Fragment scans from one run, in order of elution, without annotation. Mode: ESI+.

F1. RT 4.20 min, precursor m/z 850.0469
peak_mz RelativeIntensity
182.9698 0.082
212.9150 0.117
221.9795 0.067
225.9273 0.109
245.9402 0.086
246.9200 0.095
299.9301 0.098
363.9430 0.086
411.9452 0.070
675.9800 0.139
676.9868 0.092
808.0009 1.000
809.0078 0.285
811.0061 0.078

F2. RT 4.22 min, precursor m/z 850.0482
peak_mz RelativeIntensity
227.9291 0.072
246.9175 0.057
247.9373 0.092
248.9190 0.112
282.9885 0.087
299.9255 0.118
308.9110 0.068
368.9842 0.056
543.9724 0.102
675.9825 0.138
695.9971 0.065
808.0029 1.000
809.0007 0.199
850.0438 0.151

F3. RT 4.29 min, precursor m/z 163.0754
peak_mz RelativeIntensity
83.0454 0.116
84.9605 0.104
91.0580 0.104
101.9843 0.101
105.0335 0.208
106.0304 0.125
108.0986 0.107
125.9851 0.068
140.0634 0.107
143.0001 0.051
150.0637 0.122
155.9721 0.125
163.0773 1.000

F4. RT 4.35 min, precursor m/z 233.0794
peak_mz RelativeIntensity
114.0699 0.151
125.9885 0.132
132.9201 0.120
163.0326 0.117
178.9962 0.178
179.1457 0.123
191.9583 0.123
197.0181 0.148
208.9571 0.117
211.0173 0.120
215.0237 0.225
218.0782 0.188
230.9655 0.129
233.0823 1.000

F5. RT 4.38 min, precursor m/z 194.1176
peak_mz RelativeIntensity
84.9577 0.130
95.0858 0.085
105.0331 0.102
119.9654 0.143
135.0458 0.075
135.9124 0.092
152.9240 0.126
153.1053 0.099
155.9739 0.119
163.0530 0.174
169.9455 0.065
175.0090 0.143
191.0163 0.075
194.1147 1.000

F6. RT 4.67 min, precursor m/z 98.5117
peak_mz RelativeIntensity
80.0161 0.232
87.0048 1.000
88.0219 0.219
90.9469 0.252
93.0945 0.099
96.0080 0.490

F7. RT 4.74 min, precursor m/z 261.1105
peak_mz RelativeIntensity
98.9851 0.073
143.0020 0.078
165.1203 0.083
166.9068 0.083
199.1122 0.085
205.9886 0.078
224.9697 0.102
239.9343 0.087
244.1219 0.039
246.9077 0.034
261.1127 1.000

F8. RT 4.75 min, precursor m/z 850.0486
peak_mz RelativeIntensity
175.0247 0.082
175.9930 0.084
225.9282 0.072
227.9306 0.056
228.9087 0.104
236.9609 0.085
247.9335 0.063
248.9171 0.054
563.9706 0.125
635.9689 0.080
675.9943 0.107
807.9969 1.000
809.0045 0.129
850.0604 0.089

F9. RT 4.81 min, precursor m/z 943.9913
peak_mz RelativeIntensity
154.8868 0.143
250.9212 0.229
261.1878 0.164
266.8977 0.139
316.9616 0.129
343.0025 0.196
361.9745 0.136
380.7664 0.154
420.8826 0.164
436.8945 0.164
472.0522 0.179
474.9651 0.129
711.0514 0.146
943.9960 1.000

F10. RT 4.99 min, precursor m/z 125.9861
peak_mz RelativeIntensity
83.0469 0.083
83.0707 0.146
84.9593 1.000
97.0277 0.083
98.9980 0.129
109.0661 0.086
115.0282 0.137
125.9849 0.149

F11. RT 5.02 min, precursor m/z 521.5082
peak_mz RelativeIntensity
104.1051 0.691
153.1372 0.136
168.9772 0.127
184.0756 1.000
319.0449 0.121
337.1047 0.266
395.4864 0.156
442.4897 0.234
451.4861 0.376
454.1527 0.127
464.9839 0.179
499.0189 0.147
507.4964 0.332
516.4955 0.133

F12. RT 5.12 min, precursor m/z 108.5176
peak_mz RelativeIntensity
86.0083 0.167
87.0044 1.000
93.0205 0.078
96.0095 0.442
105.0170 0.264

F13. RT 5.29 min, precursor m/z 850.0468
peak_mz RelativeIntensity
173.9912 0.068
192.8872 0.059
212.9164 0.066
225.9309 0.075
243.9389 0.088
245.9406 0.247
248.9156 0.077
319.9357 0.080
367.1831 0.061
431.9444 0.061
563.9649 0.078
675.9713 0.130
807.9997 1.000
809.0143 0.254

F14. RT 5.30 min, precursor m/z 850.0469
peak_mz RelativeIntensity
166.9492 0.039
225.9290 0.039
228.9063 0.046
245.9383 0.122
299.9281 0.064
317.9505 0.043
451.9787 0.033
457.1094 0.036
543.9574 0.036
563.9641 0.037
655.9679 0.033
808.0013 1.000
808.9952 0.167
809.9901 0.038

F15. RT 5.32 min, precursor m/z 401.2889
peak_mz RelativeIntensity
105.0322 0.077
163.1164 0.083
202.9328 0.083
215.0053 0.110
215.0279 0.075
217.0733 0.073
271.1088 0.091
300.9511 0.085
303.0297 0.091
310.9730 0.091
322.9378 0.077
331.1057 0.071
399.2971 0.077
401.2933 1.000

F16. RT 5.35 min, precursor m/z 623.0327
peak_mz RelativeIntensity
125.9901 0.330
182.9666 0.327
212.9178 0.700
225.9330 0.417
227.9235 0.370
243.9394 0.414
245.9348 0.463
247.9326 0.354
274.9306 0.400
351.9605 0.317
393.9698 0.437
455.9870 0.380
540.0045 0.557
623.0367 1.000

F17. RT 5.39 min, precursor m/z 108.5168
peak_mz RelativeIntensity
76.0160 0.155
82.9971 0.074
86.0081 0.135
87.0039 1.000
96.0095 0.432
97.0080 0.128
98.0262 0.182
99.0121 0.166
105.0116 0.057

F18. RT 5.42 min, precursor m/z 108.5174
peak_mz RelativeIntensity
78.0007 0.334
87.0039 1.000
88.0031 0.122
90.9000 0.091
96.0100 0.672
97.0072 0.059
105.0163 0.125
106.0117 0.137

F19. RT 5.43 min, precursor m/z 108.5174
peak_mz RelativeIntensity
77.9967 0.448
86.0079 0.250
86.9689 0.068
87.0054 1.000
89.0021 0.208
90.9049 0.135
95.0312 0.208
96.0098 0.667
97.0103 0.182
97.9564 0.057

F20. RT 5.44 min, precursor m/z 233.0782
peak_mz RelativeIntensity
105.0340 0.411
123.0783 0.159
148.9813 0.103
160.9921 0.252
165.0069 0.117
168.9471 0.215
190.0960 0.196
191.9742 0.173
192.9777 0.168
197.0137 0.098
215.0170 0.182
220.1156 0.201
222.9413 0.117
233.0760 1.000

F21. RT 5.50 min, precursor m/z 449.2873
peak_mz RelativeIntensity
95.0485 0.093
123.0883 0.071
203.1462 0.076
212.9460 0.084
225.0412 0.074
237.9840 0.067
267.0582 0.145
289.0877 0.078
329.0727 0.082
337.1089 0.206
395.1375 0.073
405.1686 0.087
409.0495 0.080
449.2910 1.000

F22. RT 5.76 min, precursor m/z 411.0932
peak_mz RelativeIntensity
84.0778 0.549
107.0840 0.507
123.0398 0.465
123.0829 0.591
154.9875 0.479
185.1385 0.591
197.1189 0.563
217.0069 0.535
223.0906 0.676
224.0624 1.000
244.9431 0.493
250.1399 0.634
253.2897 0.535
271.0562 0.465

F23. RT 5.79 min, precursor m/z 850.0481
peak_mz RelativeIntensity
225.9322 0.072
227.9271 0.222
228.9145 0.106
245.9360 0.066
248.9189 0.069
299.9243 0.100
431.9482 0.065
483.9763 0.063
543.9575 0.100
655.9717 0.073
675.9814 0.202
808.0010 1.000
809.0068 0.220
850.0471 0.069

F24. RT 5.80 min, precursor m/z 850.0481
peak_mz RelativeIntensity
175.9847 0.052
212.9151 0.116
228.9143 0.053
232.9179 0.077
245.9326 0.051
246.9190 0.065
248.9146 0.075
337.9412 0.046
341.1703 0.040
563.9686 0.121
675.9796 0.163
808.0032 1.000
809.0071 0.217
850.0372 0.056

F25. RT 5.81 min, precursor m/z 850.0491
peak_mz RelativeIntensity
167.9377 0.034
227.9244 0.039
243.9355 0.041
245.9418 0.071
248.9220 0.043
299.9297 0.033
319.9314 0.063
543.9557 0.035
655.9796 0.043
675.9778 0.095
676.9770 0.040
808.0037 1.000
809.0085 0.145
850.0497 0.124

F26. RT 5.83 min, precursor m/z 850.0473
peak_mz RelativeIntensity
173.9830 0.037
205.1111 0.047
212.9124 0.064
227.9225 0.048
229.9155 0.038
234.0787 0.040
245.9351 0.081
248.9180 0.038
583.9771 0.044
675.9842 0.106
808.0054 1.000
808.9998 0.146
809.9898 0.045
850.0414 0.085

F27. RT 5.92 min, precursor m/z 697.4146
peak_mz RelativeIntensity
125.0199 0.056
155.0659 0.034
184.0657 0.033
244.0896 0.034
271.1534 0.035
319.1886 0.031
320.6571 0.033
337.1048 0.107
365.1388 0.036
515.1031 0.034
652.4296 0.032
661.4709 0.036
693.4753 0.045
697.4146 1.000

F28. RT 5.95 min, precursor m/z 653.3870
peak_mz RelativeIntensity
233.0790 0.051
240.8565 0.045
291.2276 0.041
297.0990 0.045
307.1563 0.044
315.1803 0.057
337.1042 0.842
338.1096 0.145
339.2149 0.047
347.8376 0.043
358.2222 0.038
420.0487 0.053
631.4364 0.049
653.3874 1.000

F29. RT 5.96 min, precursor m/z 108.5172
peak_mz RelativeIntensity
77.9980 0.103
81.9997 0.125
82.9951 0.132
87.0057 0.257
88.0048 0.154
93.0443 0.122
96.0089 1.000
97.0091 0.270
106.0135 0.135

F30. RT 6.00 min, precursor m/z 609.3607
peak_mz RelativeIntensity
81.0362 0.059
147.1142 0.039
151.0777 0.038
161.1150 0.040
175.0262 0.043
226.0440 0.038
227.8918 0.040
306.1113 0.041
337.1078 0.072
424.9282 0.040
490.2359 0.039
491.1712 0.039
495.2920 0.042
609.3597 1.000

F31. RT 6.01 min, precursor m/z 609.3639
peak_mz RelativeIntensity
133.0889 0.046
139.0754 0.054
165.0922 0.048
201.0471 0.065
208.0031 0.051
215.0218 0.084
295.1719 0.054
346.0110 0.070
427.3775 0.049
477.7744 0.054
498.5164 0.049
503.2654 0.079
550.9260 0.085
609.3628 1.000

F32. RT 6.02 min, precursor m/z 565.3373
peak_mz RelativeIntensity
75.0336 0.065
113.9948 0.065
155.0287 0.054
163.0763 0.067
177.1080 0.067
184.0810 0.055
201.0421 0.060
207.1002 0.057
243.0870 0.055
251.1331 0.055
338.1159 0.064
503.2611 0.063
563.3541 0.147
565.3378 1.000

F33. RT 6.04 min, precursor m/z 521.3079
peak_mz RelativeIntensity
148.9853 0.044
155.0303 0.044
168.9485 0.045
218.9569 0.047
227.1313 0.048
239.1136 0.050
243.9454 0.057
443.4954 0.049
451.4897 0.072
461.4751 0.069
498.4874 0.067
507.5001 0.055
519.3306 0.162
521.3094 1.000

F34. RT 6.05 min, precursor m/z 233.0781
peak_mz RelativeIntensity
107.0839 0.097
111.0175 0.085
125.0344 0.065
131.9317 0.082
132.8891 0.109
133.9200 0.091
151.9454 0.085
161.0928 0.097
169.9982 0.135
175.0224 0.076
179.0255 0.076
187.9568 0.079
215.0346 0.138
233.0809 1.000

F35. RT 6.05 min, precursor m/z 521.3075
peak_mz RelativeIntensity
89.0608 0.157
155.0314 0.077
187.0079 0.079
209.0382 0.079
219.0200 0.136
362.2211 0.088
364.9710 0.075
399.1936 0.075
432.4779 0.088
457.2220 0.075
498.4945 0.093
519.3323 0.111
519.3656 0.089
521.3094 1.000

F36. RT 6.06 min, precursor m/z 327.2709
peak_mz RelativeIntensity
77.0060 1.000
79.0193 0.151
95.0157 0.302
97.1020 0.130
134.9949 0.133
181.0960 0.133
183.0605 0.176
191.0616 0.162
199.0221 0.140
201.0376 0.137
259.9990 0.137
302.1609 0.144
315.1749 0.130
327.2717 0.507

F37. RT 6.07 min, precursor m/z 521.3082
peak_mz RelativeIntensity
127.0060 0.107
162.0876 0.104
191.0794 0.135
198.8906 0.130
227.0028 0.161
260.1658 0.121
315.1423 0.130
395.4815 0.110
442.4771 0.135
451.4897 0.115
507.5018 0.107
517.0912 0.138
519.3331 0.349
521.3099 1.000

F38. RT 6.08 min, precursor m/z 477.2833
peak_mz RelativeIntensity
80.9489 0.053
119.0871 0.078
197.0500 0.060
201.8315 0.078
221.1414 0.057
249.1003 0.063
256.9306 0.048
261.0997 0.053
299.0584 0.059
335.1211 0.064
399.1174 0.063
401.2456 0.051
475.3087 0.228
477.2827 1.000

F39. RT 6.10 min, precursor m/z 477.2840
peak_mz RelativeIntensity
95.0881 0.157
140.0379 0.150
142.0157 0.143
158.8899 0.132
166.8689 0.146
213.0333 0.176
247.0850 0.132
280.1535 0.146
308.9480 0.154
374.0952 0.154
446.0270 0.187
459.2215 0.168
475.2228 0.135
477.2836 1.000

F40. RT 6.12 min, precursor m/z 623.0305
peak_mz RelativeIntensity
227.9262 0.328
243.9400 0.267
246.9217 0.228
267.9383 0.377
287.9511 0.331
331.9612 0.262
349.9701 0.223
351.9613 0.326
393.9653 0.290
455.9844 0.292
540.0012 0.462
619.4398 0.572
620.4398 0.675
623.0330 1.000

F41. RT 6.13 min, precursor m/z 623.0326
peak_mz RelativeIntensity
185.9477 0.509
212.9126 0.386
227.9246 0.344
229.9208 0.319
243.9407 0.323
245.9392 0.600
246.9225 0.439
289.9456 0.323
290.9238 0.312
331.9595 0.603
393.9688 0.428
540.0148 0.470
619.4396 1.000
623.0366 0.747

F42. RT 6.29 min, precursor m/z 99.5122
peak_mz RelativeIntensity
79.9959 0.055
82.0155 0.103
85.0231 0.302
87.0051 0.417
88.0030 0.491
89.0030 0.336
93.0020 0.159
96.0072 0.159
97.0095 1.000
97.0273 0.214

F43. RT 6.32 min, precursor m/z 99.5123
peak_mz RelativeIntensity
79.0004 0.139
83.9981 0.102
87.0037 0.234
88.0033 0.173
88.0228 0.100
96.0109 0.396
97.0092 1.000
98.0062 0.052

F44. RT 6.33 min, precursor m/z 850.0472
peak_mz RelativeIntensity
153.9938 0.046
175.9848 0.101
227.9247 0.073
228.9129 0.042
245.9370 0.159
319.9371 0.058
377.2081 0.052
452.0428 0.045
523.9406 0.055
675.9835 0.202
807.3735 0.049
808.0033 1.000
809.0074 0.179
850.0504 0.063

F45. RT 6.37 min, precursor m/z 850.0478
peak_mz RelativeIntensity
213.1111 0.022
227.9269 0.037
245.9348 0.070
247.9354 0.027
266.9255 0.037
299.9200 0.044
319.9337 0.033
472.9431 0.029
541.9655 0.027
563.9669 0.065
675.9697 0.065
806.3920 0.023
807.9989 1.000
808.9943 0.110

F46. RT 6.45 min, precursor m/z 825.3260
peak_mz RelativeIntensity
104.0776 0.022
105.0706 0.047
160.9867 0.023
197.0520 0.023
303.9869 0.024
337.1077 0.122
338.1029 0.035
391.1443 0.023
465.2969 0.024
511.1225 0.031
511.2096 1.000
512.2119 0.309
513.2123 0.029
822.0205 0.039

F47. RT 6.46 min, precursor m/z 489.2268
peak_mz RelativeIntensity
79.0534 0.060
103.0535 0.033
105.0410 0.033
105.0702 1.000
106.0769 0.041
119.0489 0.120
121.0646 0.041
129.0545 0.060
143.0863 0.033
157.0974 0.039
249.1145 0.135
390.9456 0.031
448.9900 0.033
487.3691 0.060

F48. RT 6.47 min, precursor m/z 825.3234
peak_mz RelativeIntensity
160.9844 0.038
178.8690 0.037
237.1646 0.032
337.1041 0.159
391.1483 0.043
508.8938 0.036
511.1623 0.069
511.2101 1.000
511.3169 0.042
512.2143 0.517
513.2075 0.143
515.8055 0.033
549.0428 0.050
569.7043 0.044

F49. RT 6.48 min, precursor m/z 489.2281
peak_mz RelativeIntensity
75.9183 0.038
99.0491 0.048
105.0691 1.000
106.0703 0.112
119.0527 0.037
121.0665 0.041
159.0647 0.037
165.0572 0.045
249.1130 0.185
262.0196 0.048
313.2236 0.045
322.0377 0.043
469.3706 0.039
487.3648 0.076

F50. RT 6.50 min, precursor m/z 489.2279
peak_mz RelativeIntensity
105.0719 1.000
106.0745 0.240
111.0427 0.160
116.0923 0.115
119.0489 0.125
121.0628 0.153
123.0399 0.102
132.9652 0.156
143.1074 0.141
175.0017 0.150
249.1124 0.112
321.1945 0.109
487.3209 0.128
487.3524 0.121

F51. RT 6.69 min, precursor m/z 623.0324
peak_mz RelativeIntensity
125.9896 1.000
210.9197 0.582
225.9297 0.642
227.9309 0.995
291.9387 0.478
311.9486 0.493
331.9533 0.826
393.9687 0.731
413.9694 0.557
455.9918 0.871
475.9949 0.866
540.0108 0.667
558.0273 0.731
623.0356 0.816

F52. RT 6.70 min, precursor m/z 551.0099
peak_mz RelativeIntensity
95.0090 0.375
99.0428 0.253
115.9630 1.000
117.9597 0.935
119.9567 0.253
212.9169 0.229
415.9648 0.245
454.9286 0.249
471.9871 0.580
480.9843 0.571
527.9952 0.628
528.9969 0.400
537.0062 0.425
537.9943 0.657

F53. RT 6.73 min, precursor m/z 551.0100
peak_mz RelativeIntensity
95.0116 0.489
115.9622 0.850
117.9598 0.295
227.9204 0.282
360.9579 0.264
425.9849 0.344
471.9838 1.000
480.9933 0.665
497.4696 0.330
527.9933 0.595
528.9903 0.405
536.9913 0.841
537.0300 0.291
537.9953 0.339

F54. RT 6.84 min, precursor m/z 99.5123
peak_mz RelativeIntensity
78.9999 0.249
79.0626 0.040
79.9983 0.065
88.0039 0.095
89.0028 0.190
97.0099 1.000
97.1134 0.105
98.0115 0.117

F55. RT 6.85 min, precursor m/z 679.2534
peak_mz RelativeIntensity
121.1019 0.089
139.0061 0.077
152.9752 0.073
184.0732 0.101
219.2145 0.095
252.8780 0.079
264.1829 0.091
280.9405 0.073
337.1055 0.337
365.1377 1.000
366.1361 0.171
437.3195 0.069
600.1009 0.075
677.4675 0.089

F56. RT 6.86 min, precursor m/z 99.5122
peak_mz RelativeIntensity
78.9978 0.131
79.0182 0.094
80.9461 0.024
84.9994 0.055
87.0041 0.071
88.0039 0.630
88.0220 0.096
89.0017 0.137
96.0096 0.369
97.0094 1.000
98.0082 0.386

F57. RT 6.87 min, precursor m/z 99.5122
peak_mz RelativeIntensity
78.9996 0.260
87.9717 0.091
88.0036 0.280
88.0395 0.054
89.0036 0.135
92.9492 0.126
97.0094 1.000
98.0061 0.223

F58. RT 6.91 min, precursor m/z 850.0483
peak_mz RelativeIntensity
91.0532 0.057
207.9214 0.056
227.9257 0.117
228.9100 0.128
267.0135 0.060
299.9252 0.094
319.9318 0.059
320.9181 0.072
431.9515 0.070
675.9499 0.056
675.9829 0.108
808.0007 1.000
809.0049 0.142
850.0458 0.061

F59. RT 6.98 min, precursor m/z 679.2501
peak_mz RelativeIntensity
201.0254 0.116
239.1764 0.121
278.8879 0.102
280.9335 0.104
310.1411 0.104
337.1010 0.881
351.2301 0.107
365.1334 1.000
367.1397 0.127
466.6736 0.130
552.8831 0.110
571.3304 0.096
616.9956 0.127
630.1429 0.119

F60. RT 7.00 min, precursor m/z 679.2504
peak_mz RelativeIntensity
136.0397 0.103
157.1015 0.098
159.1152 0.093
163.1240 0.106
184.0770 0.138
202.0952 0.103
215.0229 0.095
250.1958 0.090
337.1027 0.180
343.8281 0.101
353.2527 0.090
365.1353 1.000
403.2457 0.114
425.1904 0.093

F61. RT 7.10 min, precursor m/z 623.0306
peak_mz RelativeIntensity
210.9162 0.282
212.9152 0.557
225.9333 0.300
227.9271 0.300
229.9300 0.328
243.9380 0.269
245.9362 0.313
247.9375 0.254
267.9395 0.480
269.9355 0.229
274.9365 0.260
309.9560 0.276
477.9861 0.313
623.0384 1.000

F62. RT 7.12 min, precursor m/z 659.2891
peak_mz RelativeIntensity
93.0710 0.054
115.0739 0.049
208.1189 0.066
233.0354 0.063
282.2762 0.116
302.2054 0.079
352.8952 0.049
370.3508 0.050
409.7823 0.066
450.7388 0.049
579.0433 0.068
592.2487 0.053
603.3895 0.049
659.2839 1.000

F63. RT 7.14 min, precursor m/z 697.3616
peak_mz RelativeIntensity
83.0473 0.102
147.1161 0.158
163.0139 0.075
239.0435 0.072
337.0225 0.364
393.0893 0.390
469.1211 0.072
525.1833 0.153
581.2431 0.490
637.3062 1.000
638.3044 0.325
639.3221 0.094
659.2855 0.638
660.3008 0.293

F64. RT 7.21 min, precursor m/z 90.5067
peak_mz RelativeIntensity
85.0276 0.533
87.0030 0.520
88.0053 0.560
88.0234 1.000
88.9980 0.373

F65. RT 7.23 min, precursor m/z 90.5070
peak_mz RelativeIntensity
79.0029 0.147
79.0164 0.177
79.9930 0.042
85.0250 0.144
88.0039 1.000
88.0205 0.157
89.0003 0.206

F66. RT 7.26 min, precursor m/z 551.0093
peak_mz RelativeIntensity
115.9628 1.000
117.9604 0.551
119.9543 0.338
166.0349 0.222
185.9481 0.308
223.0647 0.252
224.9670 0.222
229.9231 0.393
441.4757 0.222
471.9871 0.295
480.9958 0.560
528.9168 0.321
537.0016 0.504
537.5018 0.385

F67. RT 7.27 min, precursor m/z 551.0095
peak_mz RelativeIntensity
76.9344 0.236
95.0115 0.920
115.9642 1.000
117.9582 0.332
119.9561 0.316
133.9729 0.264
223.0641 0.240
229.9216 0.232
355.0689 0.216
372.0964 0.208
480.9910 0.584
527.9995 0.228
528.4979 0.344
537.4991 0.320

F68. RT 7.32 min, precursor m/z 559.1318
peak_mz RelativeIntensity
164.0127 0.038
181.0908 0.032
207.9769 0.034
209.0356 0.034
222.9785 0.037
226.0456 0.042
227.0389 0.058
232.9689 0.047
254.8786 0.032
268.0197 0.033
299.0891 0.034
358.0557 0.032
386.2202 0.036
559.1321 1.000

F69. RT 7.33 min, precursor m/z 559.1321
peak_mz RelativeIntensity
148.9639 0.051
177.1108 0.045
180.9881 0.052
189.0925 0.070
224.0585 0.071
225.0433 0.093
225.0636 0.050
227.0403 0.050
285.0270 0.061
288.0160 0.050
310.2570 0.047
358.0687 0.061
431.0945 0.077
559.1314 1.000

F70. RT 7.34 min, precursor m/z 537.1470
peak_mz RelativeIntensity
207.0329 0.303
223.0646 0.616
224.0632 0.259
225.0408 0.711
227.0265 0.275
281.0454 0.241
284.2920 0.262
285.0136 0.255
299.0640 0.765
355.0692 0.966
356.0760 0.292
371.1031 1.000
419.2434 0.269
522.5261 0.245

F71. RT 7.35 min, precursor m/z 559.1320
peak_mz RelativeIntensity
155.1008 0.053
165.0954 0.051
196.9980 0.058
203.0411 0.058
213.0028 0.046
225.0398 0.077
267.0134 0.052
297.1081 0.055
297.1711 0.051
310.3183 0.048
357.0648 0.098
415.3761 0.056
538.3886 0.052
559.1340 1.000

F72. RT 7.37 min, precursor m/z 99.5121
peak_mz RelativeIntensity
79.0014 0.047
79.9971 0.172
83.9987 0.063
84.9929 0.040
87.9872 0.049
88.0044 0.372
89.0017 0.202
97.0092 1.000
98.0065 0.365

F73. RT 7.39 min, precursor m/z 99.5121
peak_mz RelativeIntensity
78.9978 0.097
79.9983 0.160
80.9740 0.042
83.0866 0.046
83.9956 0.043
84.9450 0.062
84.9940 0.064
87.9467 0.049
88.0038 0.344
89.0010 0.128
89.9989 0.057
93.0014 0.040
97.0090 1.000
98.0070 0.334

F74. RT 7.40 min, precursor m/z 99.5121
peak_mz RelativeIntensity
78.9997 0.121
83.9970 0.097
88.0037 1.000
89.0037 0.113
93.0019 0.051
94.9544 0.034
97.0100 0.885
98.0089 0.140

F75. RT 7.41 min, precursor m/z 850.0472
peak_mz RelativeIntensity
164.9590 0.036
175.9858 0.053
212.9128 0.050
227.9249 0.076
228.9072 0.112
236.9589 0.031
246.9233 0.050
501.0016 0.033
543.9709 0.071
563.9791 0.063
564.9694 0.036
675.9922 0.135
808.0036 1.000
809.0021 0.190

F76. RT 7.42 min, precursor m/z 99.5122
peak_mz RelativeIntensity
79.0009 0.083
79.9955 0.048
88.0042 0.794
89.0017 0.315
92.9441 0.026
97.0102 1.000
98.0064 0.130

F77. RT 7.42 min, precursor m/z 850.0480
peak_mz RelativeIntensity
227.9218 0.043
236.9611 0.039
245.9397 0.085
246.9188 0.081
297.9453 0.040
319.9376 0.059
543.9709 0.044
563.9688 0.082
655.9719 0.040
675.9751 0.104
693.9853 0.055
808.0016 1.000
809.0038 0.156
850.0484 0.077

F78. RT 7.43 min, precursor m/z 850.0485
peak_mz RelativeIntensity
153.9906 0.031
159.0161 0.033
172.9705 0.033
245.9352 0.083
246.9262 0.085
313.9450 0.031
319.9313 0.057
359.9496 0.034
543.9624 0.045
563.9540 0.049
675.9767 0.148
807.9995 1.000
809.0036 0.129
850.0447 0.097

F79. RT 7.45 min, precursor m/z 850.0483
peak_mz RelativeIntensity
175.9926 0.038
225.9333 0.043
227.9277 0.091
245.9370 0.064
246.9197 0.056
247.9362 0.036
248.9179 0.038
431.9445 0.043
655.9874 0.050
675.9847 0.091
807.9132 0.038
808.0002 1.000
808.9979 0.115
850.0461 0.113

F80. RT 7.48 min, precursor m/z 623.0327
peak_mz RelativeIntensity
125.9947 0.402
225.9256 0.628
227.9248 0.368
228.9117 0.456
245.9355 0.936
247.9333 0.696
250.9121 0.338
331.9552 0.446
393.9698 0.696
413.9699 0.412
455.9868 0.377
477.9953 0.392
540.0071 0.470
623.0316 1.000

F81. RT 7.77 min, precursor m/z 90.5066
peak_mz RelativeIntensity
79.0000 0.919
79.0191 0.788
79.9986 0.515
88.0050 1.000

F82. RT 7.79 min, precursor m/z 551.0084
peak_mz RelativeIntensity
115.9639 1.000
117.9592 0.520
168.9383 0.326
184.0695 0.216
188.9415 0.220
247.9347 0.242
324.8280 0.234
471.9895 0.273
480.9925 0.330
481.9802 0.238
484.4945 0.229
485.8902 0.211
488.7480 0.211
528.4953 0.234

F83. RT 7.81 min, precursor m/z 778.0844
peak_mz RelativeIntensity
91.0560 0.179
154.9966 0.157
182.9771 0.151
222.1161 0.160
229.9222 0.147
350.0168 0.151
475.1986 0.210
602.5905 0.160
612.5970 0.232
613.5710 0.182
613.6077 0.147
693.9863 1.000
695.0005 0.213
760.4765 0.144

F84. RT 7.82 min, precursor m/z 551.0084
peak_mz RelativeIntensity
95.0080 0.371
115.9630 0.524
117.9554 0.246
118.9570 0.294
119.9563 0.210
133.9778 0.375
135.9689 0.314
175.9853 0.294
229.9210 0.302
259.8890 0.202
480.9947 0.456
481.4930 0.258
527.9774 0.258
537.0013 1.000

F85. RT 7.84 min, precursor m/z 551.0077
peak_mz RelativeIntensity
76.9315 0.243
115.9638 0.496
117.9589 1.000
119.9560 0.181
233.0915 0.185
246.9211 0.181
321.9322 0.203
462.9884 0.188
469.4844 0.235
471.9861 0.199
519.6994 0.174
527.9992 0.341
528.4965 0.246
536.9955 0.254

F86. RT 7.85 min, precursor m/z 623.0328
peak_mz RelativeIntensity
182.9678 0.461
212.9155 0.425
227.9279 1.000
229.9198 0.408
245.9390 0.535
246.9214 0.759
247.9314 0.669
267.9492 0.453
269.9365 0.351
287.9440 0.963
309.9514 0.429
331.9554 0.412
455.9845 0.531
623.0286 0.976

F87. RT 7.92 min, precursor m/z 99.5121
peak_mz RelativeIntensity
78.9982 0.121
82.0615 0.033
83.9960 0.034
87.8933 0.026
87.9826 0.045
88.0039 0.540
89.0032 0.107
93.0062 0.048
97.0095 1.000
97.9726 0.047
98.0077 0.093

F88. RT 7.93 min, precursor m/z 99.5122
peak_mz RelativeIntensity
78.0590 0.029
78.9977 0.124
79.9974 0.026
81.0426 0.032
84.0012 0.039
88.0038 0.560
88.9996 0.104
97.0091 1.000
98.0043 0.093

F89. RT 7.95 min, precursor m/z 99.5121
peak_mz RelativeIntensity
78.9992 0.192
79.9963 0.141
88.0041 0.620
89.0047 0.136
92.0969 0.024
97.0099 1.000
97.8945 0.029
98.0071 0.391

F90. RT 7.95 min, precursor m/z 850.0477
peak_mz RelativeIntensity
175.9927 0.037
227.9269 0.042
236.9594 0.039
246.9193 0.032
248.9172 0.028
431.9608 0.029
665.6244 0.061
666.6373 0.031
683.6450 0.046
684.6461 0.065
807.9992 1.000
809.0040 0.141
809.9993 0.029
850.0463 0.117

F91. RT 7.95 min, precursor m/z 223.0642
peak_mz RelativeIntensity
105.0327 0.404
114.9487 0.367
137.9660 0.670
139.9446 0.376
155.1064 0.771
156.9805 0.596
165.9816 0.367
180.0972 0.422
190.9990 0.881
192.9930 0.367
207.0292 1.000
207.2218 0.367
208.0326 0.477
209.0094 0.624

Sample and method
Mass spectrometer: maXis
Run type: blank
Study: CMI - UVA Fecal Metabolomics 10.11.2018
Tags: CMI, GNPS, Fecal, Metabolomics
